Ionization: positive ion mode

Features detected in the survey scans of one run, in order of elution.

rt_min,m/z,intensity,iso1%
5.14,236.999,6.0e3,-
5.15,214.251,9.2e3,-
5.16,126.990,5.8e3,-
5.16,350.987,7.4e3,-
5.16,368.278,5.8e3,-
5.17,348.988,7.2e3,-
5.18,272.933,9.0e3,-
5.18,256.299,7.4e3,-
5.18,356.278,5.7e3,-
5.19,419.243,5.7e3,-
5.21,230.246,3.2e4,-
5.22,344.280,3.4e4,-
5.24,239.966,9.4e3,22
5.24,236.999,5.8e3,-
5.28,185.115,7.9e3,-
5.28,839.463,6.6e3,-
5.28,238.216,6.2e3,-
5.28,839.662,6.2e3,-
5.28,839.258,5.6e3,-
5.32,280.263,1.2e4,-
5.32,387.323,5.6e4,21
5.32,174.127,1.9e4,13
5.33,324.235,1.4e4,22
5.33,237.002,5.6e3,-
5.34,168.027,5.7e3,-
5.35,218.148,5.3e3,-
5.39,255.944,1.4e4,-
5.40,358.294,3.2e4,22
5.41,453.168,7.9e3,25
5.41,437.193,2.5e4,23
5.42,415.210,7.7e3,30
5.43,429.368,2.4e4,25
5.43,215.093,5.8e3,-
5.44,346.197,1.8e4,19
5.45,238.109,4.5e4,22
5.45,459.465,4.2e4,8
5.45,159.076,1.3e4,-
5.45,325.137,1.2e4,18
5.45,307.127,1.1e4,19
5.45,482.321,8.8e3,26
5.45,459.632,7.6e3,-
5.45,521.217,6.5e3,31
5.46,236.999,5.9e3,-
5.47,288.200,3.2e4,15
5.47,413.337,7.1e4,22
5.47,370.294,1.8e4,-
5.49,337.234,6.1e3,-
5.49,302.305,4.2e4,17
5.49,293.209,6.9e3,21
5.50,468.307,8.3e3,-
5.51,457.229,6.3e3,27
5.51,279.094,5.3e4,-
5.51,298.042,3.7e4,-
5.51,241.976,1.8e4,-
5.51,188.917,1.5e4,-
5.51,316.053,1.4e4,-
5.51,318.874,1.3e4,-
5.51,101.950,1.3e4,-
5.52,214.090,5.0e4,-
5.52,539.209,1.2e4,24
5.52,272.933,9.4e3,-
5.52,134.117,6.3e3,-
5.52,318.299,2.2e4,17
5.54,459.375,7.3e3,29
5.55,272.200,1.5e4,-
5.57,288.200,4.6e4,-
5.58,455.384,1.0e4,31
5.58,185.115,7.5e3,-
5.58,126.994,5.4e3,-
5.58,237.002,5.2e3,-
5.61,175.133,8.3e3,12
5.61,282.277,5.6e3,-
5.62,382.317,1.4e4,20
5.62,104.107,1.8e4,-
5.62,253.633,1.6e4,28
5.62,396.308,1.1e4,23
5.62,61.008,8.6e3,-
5.62,490.291,7.0e3,-
5.65,350.255,5.6e3,32
5.66,500.277,5.5e3,32
5.66,158.027,3.1e4,-
5.67,518.323,6.4e3,28
5.68,228.270,8.7e3,-
5.68,494.324,2.1e4,25
5.68,266.641,7.8e3,25
5.69,542.323,1.0e4,34
5.69,236.999,5.8e3,-
5.70,255.945,1.3e4,-
5.70,266.284,1.7e4,20
5.70,264.268,5.4e3,-
5.71,284.295,3.8e4,17
5.71,300.288,2.7e4,21
5.71,322.274,1.4e4,-
5.71,252.269,6.6e3,-
5.72,322.270,1.3e4,25
5.73,239.966,9.0e3,-
5.73,289.139,4.6e4,14
5.74,149.060,7.2e3,-
5.74,416.337,1.3e4,23
5.75,337.100,1.0e4,-
5.77,452.275,5.1e4,20
5.77,447.181,7.6e3,-
5.77,245.615,6.2e3,-
5.77,474.254,5.4e3,-
5.80,516.302,1.7e4,23
5.80,578.275,1.1e4,30
5.80,308.613,6.5e3,33
5.80,266.641,5.8e4,-
5.80,104.107,4.7e4,5
5.80,267.139,1.4e4,-
5.80,337.105,7.6e3,-
5.80,494.549,7.3e3,-
5.81,516.307,1.6e4,25
5.81,304.300,1.5e4,24
5.81,258.278,1.4e4,-
5.83,255.193,2.5e4,-
5.83,126.995,5.2e3,-
5.84,255.945,1.1e4,-
5.84,277.236,7.2e3,17
5.84,256.299,6.5e3,18
5.84,322.294,5.5e3,21
5.84,272.933,8.8e3,-
5.85,343.245,2.8e4,18
5.85,302.305,1.6e4,22
5.85,511.154,1.6e4,-
5.85,321.263,1.5e4,-
5.85,325.197,1.0e4,16
5.85,527.129,1.0e4,-
5.86,255.942,1.1e4,-
5.87,415.349,1.1e4,27
5.88,478.296,1.5e4,29
5.88,415.353,1.2e4,-
5.88,337.272,8.8e3,-
5.88,236.999,5.3e3,-
5.88,478.289,1.5e4,28
5.88,526.293,7.6e3,28
5.90,361.275,1.0e4,26
5.90,502.292,2.2e4,26
5.90,361.270,9.9e3,-
5.90,568.337,6.5e3,-
5.90,604.295,5.6e3,-
5.91,279.647,2.6e4,26
5.91,542.321,1.0e4,30
5.91,604.288,5.6e3,37
5.91,442.352,8.4e3,-
5.92,544.339,3.5e4,28
5.92,291.650,1.1e4,31
5.92,291.196,7.1e3,-
5.93,255.945,1.1e4,-
5.93,291.192,7.8e3,-
5.93,232.927,7.0e3,-
5.95,81.521,2.5e4,-
5.95,239.966,8.8e3,-
5.95,260.641,6.8e3,-
5.96,398.325,6.9e4,21
5.96,482.325,3.5e4,22
5.96,526.291,3.9e4,25
5.98,325.320,7.3e3,22
5.98,570.281,5.7e3,32
5.98,568.340,6.2e4,27
5.98,303.646,1.8e4,31
5.98,302.213,8.1e3,22
5.99,258.623,1.6e4,27
5.99,473.198,2.1e4,21
5.99,500.272,1.5e4,31
5.99,337.272,1.3e4,29
5.99,516.238,1.2e4,26
5.99,457.399,1.0e4,31
5.99,460.280,9.6e3,26
5.99,524.275,9.4e3,27
5.99,270.625,9.0e3,-
5.99,540.238,6.3e3,27
6.00,479.187,1.2e4,-
6.00,497.196,1.1e4,23
6.00,590.318,8.7e3,31
6.00,455.184,6.6e3,-
6.01,579.292,5.9e3,30
6.01,177.954,5.7e3,-
6.02,566.323,5.5e4,24
6.02,544.576,1.2e4,-
6.02,539.311,1.1e4,-
6.02,283.657,6.2e3,-
6.02,645.288,5.7e3,25
6.02,291.650,7.2e4,27
6.02,520.570,6.8e4,12
6.02,604.293,5.6e4,26
6.02,603.292,3.4e4,-
6.02,520.752,2.1e4,-
6.02,659.249,1.9e4,29
6.02,459.355,1.8e4,-
6.02,643.279,1.8e4,32
6.02,321.626,1.8e4,15
6.02,621.286,1.7e4,26
6.02,628.288,1.3e4,33
6.02,558.293,1.1e4,23
6.02,627.293,1.0e4,-
6.02,313.635,8.1e3,41
6.02,272.159,8.0e3,56
6.02,330.629,7.6e3,-
6.02,551.313,6.8e3,69
